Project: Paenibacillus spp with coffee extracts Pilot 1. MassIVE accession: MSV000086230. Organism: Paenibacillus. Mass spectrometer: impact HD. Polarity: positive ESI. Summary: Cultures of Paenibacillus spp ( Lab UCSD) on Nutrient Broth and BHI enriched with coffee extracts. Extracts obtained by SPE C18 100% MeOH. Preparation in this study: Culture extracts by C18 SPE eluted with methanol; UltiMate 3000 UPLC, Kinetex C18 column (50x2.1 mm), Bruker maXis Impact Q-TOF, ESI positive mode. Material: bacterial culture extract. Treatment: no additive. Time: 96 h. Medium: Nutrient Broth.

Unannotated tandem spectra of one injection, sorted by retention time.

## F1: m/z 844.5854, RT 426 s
844.5855 <999>
841.1914 <11>
840.8445 <11>
817.0702 <23>
816.5665 <76>
816.0663 <195>
815.5631 <278>
815.0560 <20>
814.5525 <27>
814.2105 <10>
807.5443 <10>
800.2023 <11>
799.8642 <13>
799.5363 <14>
785.5304 <21>
785.1917 <19>
784.8575 <15>
763.5221 <10>
719.9918 <20>
719.4954 <22>
690.4730 <12>
551.7027 <12>

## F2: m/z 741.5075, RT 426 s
741.5072 <999>
739.4656 <8>
739.2025 <7>
738.8022 <8>
738.6932 <7>
738.4755 <11>
738.1392 <6>
737.8289 <8>
737.4999 <6>
717.8140 <13>
717.4810 <34>
717.1448 <47>
716.8102 <45>
689.9605 <7>
689.4606 <7>
683.7905 <7>
683.4587 <16>
683.1237 <14>
682.7903 <18>
678.4495 <8>
678.1227 <6>
157.0924 <11>

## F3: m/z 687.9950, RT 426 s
686.4405 <507>
685.4369 <999>
684.9738 <42>
684.4668 <44>
670.4446 <38>
669.9545 <59>
669.4442 <64>
668.1136 <43>
663.7736 <45>
663.4438 <59>
371.2316 <31>
157.0939 <123>
99.0421 <40>

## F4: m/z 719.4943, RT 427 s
719.4940 <999>
717.8121 <13>
717.4780 <25>
717.1467 <37>
716.8112 <32>
690.9750 <8>
690.4717 <12>
157.0936 <9>

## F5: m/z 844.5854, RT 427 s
844.5846 <999>
817.0752 <10>
816.5672 <37>
816.0655 <80>
815.5656 <118>
815.0605 <13>
814.5489 <18>
800.5455 <11>
800.2024 <9>
799.8751 <13>
799.5372 <9>
785.8658 <7>
785.5294 <17>
785.1923 <15>
784.8593 <17>
763.5256 <9>
720.4921 <11>
719.9941 <21>
719.4934 <23>
551.3666 <8>
175.1062 <8>
117.0555 <10>

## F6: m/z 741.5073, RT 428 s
741.5078 <999>
739.4645 <13>
739.1393 <7>
738.8011 <10>
738.4826 <7>
738.1790 <7>
737.8161 <7>
730.4849 <8>
717.8113 <11>
717.4828 <21>
717.1479 <29>
716.8111 <26>
693.1206 <8>
692.7858 <6>
688.1260 <7>
687.7865 <9>
683.4661 <9>
683.1248 <13>
682.7878 <10>
678.4536 <8>
678.1136 <7>
157.0934 <12>

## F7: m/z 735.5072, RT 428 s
735.5084 <999>
733.7958 <29>
733.4644 <36>
733.1144 <19>
732.8162 <33>
732.4903 <93>
732.1564 <124>
731.8234 <103>
717.4753 <22>
717.1478 <44>
716.8104 <39>
691.9759 <30>
691.4798 <65>
690.9731 <80>
690.4742 <20>
687.7906 <28>
687.4589 <23>
683.1192 <22>
682.7892 <15>
678.7841 <16>
678.4501 <24>
678.1215 <20>

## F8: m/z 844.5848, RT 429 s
844.5850 <999>
840.8520 <6>
825.8234 <7>
816.5664 <12>
816.0660 <34>
815.5627 <42>
815.0539 <6>
814.5555 <10>
811.5568 <7>
800.2022 <8>
799.8659 <9>
799.5369 <7>
786.2002 <6>
785.8613 <9>
785.5273 <12>
785.1946 <19>
784.8646 <15>
720.4955 <8>
719.9944 <20>
719.4933 <27>
175.1071 <6>
117.0556 <7>

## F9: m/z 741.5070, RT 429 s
741.5070 <999>
739.4554 <13>
739.1379 <8>
738.8050 <12>
738.4733 <12>
738.1411 <8>
730.4820 <8>
721.4769 <13>
717.8100 <9>
717.4817 <24>
717.1445 <30>
716.8149 <27>
712.4805 <6>
693.4631 <6>
687.7831 <12>
687.4600 <12>
683.4572 <12>
683.1218 <13>
682.7901 <12>
678.4468 <6>
678.1147 <9>
157.0930 <21>

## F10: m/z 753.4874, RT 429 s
751.8377 <175>
751.5053 <290>
751.1696 <392>
750.8357 <310>
750.5173 <79>
750.0181 <196>
749.5167 <74>
721.4965 <40>
720.9964 <175>
720.4967 <486>
719.9948 <838>
719.4936 <999>

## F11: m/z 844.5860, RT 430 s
844.5858 <999>
825.8224 <5>
816.5671 <5>
816.0635 <15>
815.5629 <19>
814.5505 <7>
811.5641 <5>
799.8732 <6>
785.8636 <7>
785.5292 <11>
785.1946 <18>
784.8625 <13>
720.4969 <7>
719.9966 <17>
719.4939 <19>
175.1062 <6>
117.0560 <6>

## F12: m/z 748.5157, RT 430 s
748.5158 <999>
746.4946 <12>
721.0007 <23>
720.4975 <75>
719.9950 <252>
719.4931 <381>

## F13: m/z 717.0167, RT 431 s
715.4755 <186>
715.2161 <249>
714.9849 <309>
714.4965 <497>
713.9938 <999>
713.4933 <911>
698.9717 <270>
698.4730 <419>
693.1279 <120>
687.7901 <152>
687.4598 <134>
215.1411 <262>
206.1167 <177>
177.0921 <249>
157.0935 <804>
99.0422 <191>

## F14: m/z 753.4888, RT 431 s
751.8375 <132>
751.5047 <292>
751.1699 <390>
751.0213 <35>
750.8357 <303>
750.5186 <163>
750.0191 <440>
749.5183 <140>
721.4984 <51>
720.9987 <200>
720.4969 <470>
719.9941 <890>
719.4937 <999>

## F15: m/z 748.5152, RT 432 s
748.5155 <999>
746.4958 <8>
746.1599 <6>
720.9985 <11>
720.4971 <43>
719.9958 <135>
719.4939 <202>
702.1365 <7>
687.7908 <7>
157.0934 <8>

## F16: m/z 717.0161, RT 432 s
715.4675 <247>
715.2219 <268>
714.9778 <246>
714.4954 <594>
713.9936 <843>
713.4935 <979>
698.9717 <400>
698.4700 <511>
687.7960 <202>
687.4557 <183>
658.4320 <191>
429.2731 <177>
215.1427 <231>
206.1161 <193>
177.0929 <262>
157.0938 <999>
115.0396 <168>
99.0425 <209>

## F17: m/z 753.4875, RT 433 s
751.8380 <137>
751.5045 <299>
751.1697 <400>
751.0234 <72>
750.8361 <312>
750.5208 <276>
750.0198 <714>
749.5184 <271>
736.4963 <36>
721.5011 <55>
721.0001 <199>
720.4969 <461>
719.9949 <824>
719.4944 <999>

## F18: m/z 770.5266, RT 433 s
770.5266 <999>
768.4804 <15>
767.4845 <23>
751.8421 <16>
751.5051 <25>
751.1702 <36>
750.8335 <24>
741.5003 <22>
722.1486 <16>
721.8222 <18>
721.4844 <18>
719.9988 <14>
719.4932 <18>
718.9927 <16>
718.4888 <23>
717.4758 <16>
716.8174 <14>
712.4783 <17>
712.1385 <17>
686.4367 <22>
685.4360 <29>
157.0930 <14>

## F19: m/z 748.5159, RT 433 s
748.5159 <999>
746.8294 <6>
746.4940 <7>
720.4958 <20>
719.9947 <60>
719.4948 <98>
687.4595 <5>
157.0936 <9>

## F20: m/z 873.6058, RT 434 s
873.6071 <999>
846.0920 <32>
845.5883 <111>
845.0872 <279>
844.5840 <385>
844.0784 <30>
843.5800 <31>
819.8877 <15>
819.5491 <29>
819.2172 <41>
818.8831 <32>
811.3108 <13>
793.0472 <13>
792.5464 <25>
749.5208 <14>
749.0177 <24>
748.5168 <29>
719.9966 <17>
719.4916 <20>
175.1069 <13>

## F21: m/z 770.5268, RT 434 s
770.5267 <999>
767.8137 <10>
767.4781 <17>
767.1509 <12>
751.5026 <14>
751.1730 <18>
750.8369 <20>
746.4959 <10>
722.1479 <14>
721.8140 <17>
721.4858 <17>
719.4851 <11>
718.4863 <13>
717.1473 <14>
716.8093 <10>
712.8060 <13>
712.4757 <14>
712.1384 <11>
706.7944 <10>
686.4345 <18>
685.4400 <40>
157.0938 <12>

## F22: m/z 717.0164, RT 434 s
715.4692 <416>
715.2217 <428>
714.4897 <545>
714.1224 <369>
713.9989 <859>
713.4908 <944>
698.9740 <351>
698.4692 <850>
697.8023 <301>
697.4579 <258>
692.4570 <310>
688.1337 <385>
687.7972 <559>
687.4656 <591>
668.4494 <278>
668.1158 <356>
653.7734 <460>
653.4390 <428>
157.0930 <999>

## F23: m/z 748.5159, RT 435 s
748.5156 <999>
746.4963 <6>
720.4926 <6>
719.9985 <17>
719.4931 <30>
157.0929 <11>

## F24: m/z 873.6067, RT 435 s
873.6071 <999>
853.2374 <11>
846.0915 <22>
845.5878 <70>
845.0881 <163>
844.5848 <250>
844.0771 <15>
843.5746 <17>
837.0776 <10>
820.2163 <9>
819.8859 <16>
819.5496 <19>
819.2175 <30>
818.8839 <32>
793.0397 <12>
792.5461 <12>
785.5329 <10>
749.5164 <14>
749.0181 <28>
748.5140 <29>
175.1057 <8>
117.0567 <11>

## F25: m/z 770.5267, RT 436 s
770.5268 <999>
767.7183 <7>
767.4760 <20>
767.1467 <13>
766.8135 <10>
766.5255 <8>
751.4968 <10>
751.1694 <15>
750.8335 <9>
729.7285 <8>
722.1555 <16>
721.8174 <17>
721.4841 <18>
712.8081 <12>
712.4728 <24>
712.1416 <13>
707.1297 <10>
706.8036 <12>
687.4512 <7>
686.4440 <15>
685.4330 <22>
157.0924 <10>

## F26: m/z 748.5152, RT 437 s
748.5148 <999>
746.4972 <6>
719.4913 <5>
157.0932 <10>

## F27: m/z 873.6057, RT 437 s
873.6050 <999>
871.5876 <7>
870.0883 <6>
853.5734 <8>
853.2382 <6>
846.0917 <12>
845.5862 <30>
845.0856 <86>
844.5842 <126>
844.0813 <12>
843.5754 <9>
826.3214 <8>
826.0712 <7>
819.8859 <12>
819.5507 <22>
819.2170 <34>
818.8804 <33>
811.3125 <8>
749.5153 <14>
749.0153 <31>
748.5134 <35>
117.0557 <11>

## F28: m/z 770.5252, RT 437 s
770.5254 <999>
768.4789 <11>
768.1519 <9>
767.9702 <8>
767.8163 <9>
767.4698 <12>
767.1412 <11>
746.1656 <13>
722.4843 <10>
722.1548 <21>
721.8246 <29>
721.4810 <26>
712.8140 <10>
712.4700 <22>
712.1366 <19>
707.1343 <16>
706.8017 <9>
687.4571 <9>
686.4363 <15>
685.4359 <35>
184.8626 <9>
157.0934 <13>

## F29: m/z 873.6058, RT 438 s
873.6054 <999>
853.5721 <8>
853.2366 <11>
852.9027 <9>
846.0889 <6>
845.5886 <21>
845.0856 <44>
844.5834 <56>
844.0777 <8>
843.5782 <11>
837.0742 <6>
825.8246 <6>
819.8903 <9>
819.5563 <15>
819.2144 <33>
818.8849 <24>
811.3083 <7>
778.5405 <5>
749.5206 <13>
749.0162 <27>
748.5145 <35>
117.0553 <10>

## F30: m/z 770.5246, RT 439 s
770.5243 <999>
767.7277 <10>
767.4816 <18>
767.1406 <10>
766.8210 <12>
759.5031 <9>
746.1643 <14>
741.4932 <10>
729.7231 <9>
722.1531 <21>
721.8201 <41>
721.4846 <35>
717.4886 <9>
712.8110 <11>
712.4775 <15>
712.1369 <10>
707.1389 <12>
706.8018 <21>
687.4559 <11>
686.4379 <14>
685.4378 <36>
157.0944 <15>

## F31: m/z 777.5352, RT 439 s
777.5354 <999>
775.8497 <42>
775.5181 <39>
775.1882 <25>
774.8531 <16>
756.1747 <20>
755.8444 <24>
755.5056 <27>
750.0210 <29>
749.5177 <98>
749.0159 <285>
748.5145 <445>
722.1500 <21>
721.8197 <45>
721.4824 <33>
157.0935 <14>

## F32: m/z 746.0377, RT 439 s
744.5026 <188>
744.0214 <252>
743.5182 <557>
743.0164 <957>
742.5130 <999>
727.9919 <197>
727.4907 <200>
722.4883 <160>
722.1519 <374>
721.8199 <517>
721.4811 <504>
688.1280 <164>
687.7953 <199>
687.4603 <164>
682.7904 <138>
429.2735 <148>
235.1398 <157>
215.1420 <316>
206.1172 <178>
157.0934 <732>
99.0419 <246>

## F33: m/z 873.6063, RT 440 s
873.6062 <999>
853.5757 <9>
853.2366 <9>
852.9039 <9>
845.5897 <6>
845.0853 <17>
844.5817 <24>
844.0784 <5>
843.5781 <6>
819.8856 <9>
819.5513 <14>
819.2162 <15>
818.8849 <12>
811.5592 <5>
778.5334 <5>
750.0205 <5>
749.5170 <12>
749.0172 <23>
748.5140 <25>
175.1068 <10>
117.0561 <8>

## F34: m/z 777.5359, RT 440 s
777.5366 <999>
775.8536 <33>
775.5196 <31>
775.1887 <21>
774.8530 <20>
756.5112 <10>
756.1767 <12>
755.8405 <20>
755.5089 <19>
750.0219 <12>
749.5184 <67>
749.0150 <176>
748.5163 <287>
722.1556 <11>
721.8178 <24>
721.4827 <20>
157.0939 <15>

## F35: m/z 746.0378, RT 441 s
744.4991 <243>
744.2454 <145>
744.0108 <255>
743.5182 <455>
743.0164 <999>
742.5145 <784>
727.9940 <143>
727.4911 <292>
722.1530 <348>
721.8181 <471>
721.4843 <479>
688.1349 <132>
687.7962 <248>
687.4639 <179>
429.2730 <136>
215.1414 <237>
177.0910 <170>
157.0931 <812>
99.0425 <210>

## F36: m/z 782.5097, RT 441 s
780.5201 <49>
780.1873 <31>
780.0391 <52>
779.5417 <244>
779.0404 <706>
778.5416 <456>
778.0374 <40>
756.5077 <36>
756.1763 <64>
755.8398 <57>
755.5098 <32>
750.5205 <50>
750.0209 <216>
749.5179 <495>
749.0157 <960>
748.5139 <999>
722.1541 <49>
721.8151 <79>
721.4811 <71>

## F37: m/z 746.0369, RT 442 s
744.4903 <297>
744.2426 <411>
744.0116 <368>
743.5133 <465>
743.0162 <986>
742.5124 <948>
742.1564 <176>
727.9896 <196>
727.4886 <283>
722.4827 <215>
722.1554 <485>
721.8211 <878>
721.4851 <786>
717.1470 <177>
716.8139 <195>
688.1284 <350>
687.7976 <377>
687.4615 <271>
215.1406 <212>
206.1153 <262>
157.0937 <999>
99.0422 <273>

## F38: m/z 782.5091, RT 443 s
780.5264 <50>
780.1846 <43>
780.0446 <79>
779.5403 <345>
779.0421 <999>
778.5390 <683>
778.0373 <73>
756.5085 <44>
756.1769 <88>
755.8467 <51>
755.5112 <47>
750.5202 <39>
750.0193 <128>
749.5187 <383>
749.0162 <666>
748.5151 <728>
722.1537 <50>
721.8181 <76>
721.4809 <61>

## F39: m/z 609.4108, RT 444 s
609.4111 <999>
606.4156 <7>
606.0716 <10>
591.0683 <13>
590.7314 <33>
590.3995 <64>
590.0629 <65>
589.7246 <10>
409.2608 <7>
371.2313 <8>
313.1852 <6>
284.7982 <6>
233.1521 <6>
228.9624 <10>
186.9703 <11>
184.8646 <11>
175.1053 <11>
117.0569 <14>
104.9545 <9>

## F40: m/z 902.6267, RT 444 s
902.6279 <999>
875.1125 <47>
874.6111 <119>
874.1081 <330>
873.6080 <446>
873.1009 <28>
872.5970 <39>
859.0854 <18>
858.5831 <15>
853.9112 <20>
853.5726 <26>
853.2398 <34>
852.9086 <24>
839.2340 <21>
838.9036 <43>
838.5646 <43>
838.2283 <36>
822.0602 <21>
778.5374 <26>
778.0383 <39>
777.5386 <50>
748.5176 <15>

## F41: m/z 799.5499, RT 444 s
799.5502 <999>
797.5439 <26>
797.3024 <47>
797.0497 <68>
796.8047 <44>
796.5527 <34>
796.4977 <21>
775.8556 <26>
775.5309 <28>
775.1890 <43>
774.8578 <40>
770.8549 <32>
770.5176 <30>
770.1835 <26>
756.1799 <24>
755.8456 <57>
755.5092 <34>
741.8297 <19>
741.5004 <55>
741.1667 <73>
740.8279 <61>
736.4911 <22>

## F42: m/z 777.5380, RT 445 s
777.5381 <999>
775.8585 <20>
775.5247 <29>
775.1907 <32>
774.8574 <23>
756.5108 <6>
756.1790 <9>
755.8420 <14>
755.5080 <12>
749.0190 <12>
748.5167 <16>
721.8196 <7>
721.4835 <7>
157.0934 <13>

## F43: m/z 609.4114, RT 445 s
609.4107 <999>
606.4070 <7>
606.0753 <6>
591.0664 <11>
590.7320 <35>
590.3963 <56>
590.0635 <62>
589.3870 <8>
389.2389 <7>
284.7993 <8>
268.9782 <9>
186.0987 <8>
184.8635 <11>
117.0557 <7>
104.9531 <8>

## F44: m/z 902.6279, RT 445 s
902.6287 <999>
899.2342 <12>
875.1135 <28>
874.6085 <96>
874.1071 <206>
873.6064 <282>
873.1002 <17>
872.5912 <25>
858.5889 <12>
853.9072 <14>
853.5743 <21>
853.2427 <26>
852.9062 <22>
839.5726 <15>
839.2367 <17>
838.8981 <38>
838.5663 <43>
838.2355 <28>
811.3113 <12>
778.5396 <25>
778.0375 <42>
777.5364 <40>

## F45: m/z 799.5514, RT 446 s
799.5505 <999>
797.8025 <16>
797.5515 <19>
797.3014 <58>
797.0563 <59>
796.8015 <57>
796.5485 <39>
796.4927 <24>
775.5232 <46>
775.1909 <68>
774.8586 <36>
770.8533 <19>
770.5173 <27>
770.1790 <15>
756.1768 <32>
755.8403 <49>
755.5060 <38>
741.8337 <36>
741.5025 <60>
741.1672 <103>
740.8294 <60>
157.0921 <22>

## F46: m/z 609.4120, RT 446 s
609.4116 <999>
591.0663 <10>
590.7336 <17>
590.4023 <24>
590.0605 <26>
589.7225 <7>
117.0556 <9>
104.9572 <7>

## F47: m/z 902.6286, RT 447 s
902.6292 <999>
899.2381 <11>
875.1068 <16>
874.6110 <53>
874.1083 <134>
873.6080 <177>
872.5915 <20>
858.5841 <9>
853.5778 <13>
853.2412 <15>
852.9105 <15>
839.5622 <12>
839.2363 <19>
838.9008 <32>
838.5649 <45>
838.2268 <20>
823.8906 <10>
789.8616 <12>
779.0417 <8>
778.5406 <20>
778.0389 <48>
777.5383 <52>

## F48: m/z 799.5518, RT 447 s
799.5507 <999>
797.5482 <32>
797.3071 <50>
797.0568 <64>
796.8069 <65>
796.5507 <33>
796.1715 <19>
795.8719 <21>
775.5217 <77>
775.1918 <76>
774.8614 <65>
770.8599 <20>
770.5278 <23>
756.1788 <26>
755.8453 <47>
755.5107 <35>
741.8364 <50>
741.5031 <95>
741.1660 <98>
740.8336 <94>
736.4902 <21>
157.0935 <23>

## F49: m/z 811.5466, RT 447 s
809.8812 <127>
809.5465 <180>
809.2132 <196>
808.8813 <127>
808.5610 <113>
808.0649 <303>
807.5634 <230>
807.0634 <37>
790.5380 <37>
790.2018 <95>
789.8632 <132>
789.5320 <97>
779.5450 <60>
779.0437 <222>
778.5406 <568>
778.0394 <945>
777.5381 <999>
756.1759 <65>
755.8433 <125>
755.5101 <105>

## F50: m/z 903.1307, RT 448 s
903.1292 <999>
901.6199 <118>
875.1171 <11>
874.6078 <30>
874.1078 <75>
873.6057 <101>
873.1030 <8>
872.5945 <18>
866.0905 <8>
853.5698 <10>
853.2355 <11>
843.2405 <12>
839.2335 <17>
838.8976 <20>
838.5630 <24>
823.8855 <11>
779.0451 <8>
778.5422 <23>
778.0400 <42>
777.5383 <50>
175.1079 <9>
117.0563 <9>

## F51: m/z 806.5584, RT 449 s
806.5588 <999>
804.8761 <115>
804.5414 <161>
804.2067 <125>
789.8652 <22>
789.5278 <17>
779.0403 <23>
778.5416 <89>
778.0396 <258>
777.5377 <361>
775.5229 <17>
756.1770 <14>
755.8446 <18>
755.5107 <19>
746.4948 <13>
157.0938 <16>

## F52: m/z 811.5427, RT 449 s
809.8795 <140>
809.5485 <231>
809.2142 <260>
809.0685 <62>
808.8780 <201>
808.5636 <147>
808.0634 <432>
807.5610 <291>
807.0641 <57>
790.5351 <37>
790.2018 <101>
789.8646 <146>
789.5347 <99>
779.5444 <44>
779.0416 <193>
778.5422 <527>
778.0392 <958>
777.5377 <999>
756.5109 <33>
756.1790 <33>
755.8444 <73>
755.5079 <62>

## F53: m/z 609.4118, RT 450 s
609.4108 <999>
184.8631 <6>
175.1065 <6>

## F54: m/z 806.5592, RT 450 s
806.5591 <999>
804.8762 <68>
804.5423 <87>
804.2064 <70>
789.8680 <11>
789.5303 <11>
780.1906 <9>
779.0424 <10>
778.5421 <61>
778.0400 <157>
777.5370 <250>
775.8600 <12>
775.5255 <11>
755.5104 <8>
157.0933 <20>

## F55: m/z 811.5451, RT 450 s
809.8830 <180>
809.5485 <374>
809.2141 <364>
809.0650 <58>
808.8807 <265>
808.5662 <239>
808.0648 <680>
807.5645 <498>
807.0690 <54>
790.5386 <36>
790.1995 <95>
789.8659 <143>
789.5316 <124>
779.5431 <41>
779.0426 <232>
778.5409 <520>
778.0396 <928>
777.5389 <999>
756.1796 <51>
755.8430 <103>
755.5103 <88>

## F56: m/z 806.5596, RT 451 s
806.5599 <999>
804.8759 <46>
804.5430 <59>
804.2053 <37>
789.8702 <10>
789.5363 <7>
780.5266 <7>
780.1880 <6>
779.0447 <9>
778.5423 <42>
778.0410 <115>
777.5381 <147>
775.8573 <9>
775.5280 <10>
775.1906 <7>
771.5311 <6>
760.5196 <6>
756.1772 <6>
755.8490 <6>
751.1710 <7>
750.8378 <6>
157.0942 <15>

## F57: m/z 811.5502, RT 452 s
809.8828 <357>
809.5502 <439>
809.2161 <557>
809.0671 <91>
808.8812 <410>
808.5676 <337>
808.0657 <999>
807.5632 <730>
807.0649 <59>
790.5306 <37>
790.2000 <77>
789.8681 <137>
789.5303 <106>
779.5454 <50>
779.0441 <149>
778.5416 <436>
778.0416 <804>
777.5386 <819>
760.5178 <48>
756.1810 <75>
755.8453 <58>
755.5098 <42>

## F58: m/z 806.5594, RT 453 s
806.5588 <999>
804.8765 <24>
804.5419 <32>
804.2088 <29>
789.8630 <6>
789.5311 <5>
778.5402 <13>
778.0400 <45>
777.5380 <77>
775.8589 <8>
775.5255 <8>
775.1917 <6>
157.0923 <14>

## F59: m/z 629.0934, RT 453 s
629.0923 <999>
627.4123 <14>
625.7580 <8>
625.4291 <8>
625.0865 <6>
610.4136 <35>
610.0827 <51>
609.7455 <118>
609.4116 <151>
609.0746 <12>
608.7383 <14>
563.3784 <7>
554.3799 <6>
313.1842 <7>
254.9631 <6>
244.1463 <5>
228.9613 <5>
215.1189 <5>
186.0990 <6>
184.8623 <10>
104.9537 <14>

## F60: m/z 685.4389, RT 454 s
685.4381 <999>
683.4507 <19>
683.1216 <36>
682.7885 <59>
682.7045 <13>
682.4505 <101>
682.1165 <72>
663.4471 <13>
660.4271 <19>
658.7812 <20>
658.4435 <29>
658.1122 <18>
629.4293 <47>
629.0912 <74>
628.7591 <60>
628.0847 <13>
610.0779 <14>
609.7450 <41>
609.4061 <22>
520.2637 <20>
519.2593 <51>
184.8629 <19>

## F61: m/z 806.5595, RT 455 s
806.5590 <999>
804.8768 <11>
804.5410 <17>
804.2085 <10>
789.5278 <5>
778.5433 <6>
778.0412 <15>
777.5358 <21>
775.5223 <7>
215.1440 <5>
157.0938 <16>

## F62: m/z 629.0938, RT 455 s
629.0937 <999>
627.5384 <5>
627.4114 <10>
610.4168 <20>
610.0818 <60>
609.7435 <90>
609.4104 <128>
609.0684 <11>
608.7440 <6>
438.2779 <6>
389.2376 <6>
380.2350 <6>
254.9678 <6>
186.9696 <6>
184.8658 <6>
175.1073 <7>
157.0722 <5>
117.0555 <7>
104.9543 <6>

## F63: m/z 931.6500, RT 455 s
931.6484 <999>
906.9500 <30>
906.6152 <47>
906.2813 <22>
904.1344 <43>
903.6329 <129>
903.1320 <299>
902.6276 <385>
901.6161 <20>
877.5918 <23>
877.2592 <30>
873.5867 <28>
873.2572 <48>
872.9241 <113>
872.5930 <116>
872.2532 <70>
857.9205 <20>
824.2230 <19>
808.0652 <23>
807.5638 <50>
807.0591 <57>
806.5574 <71>
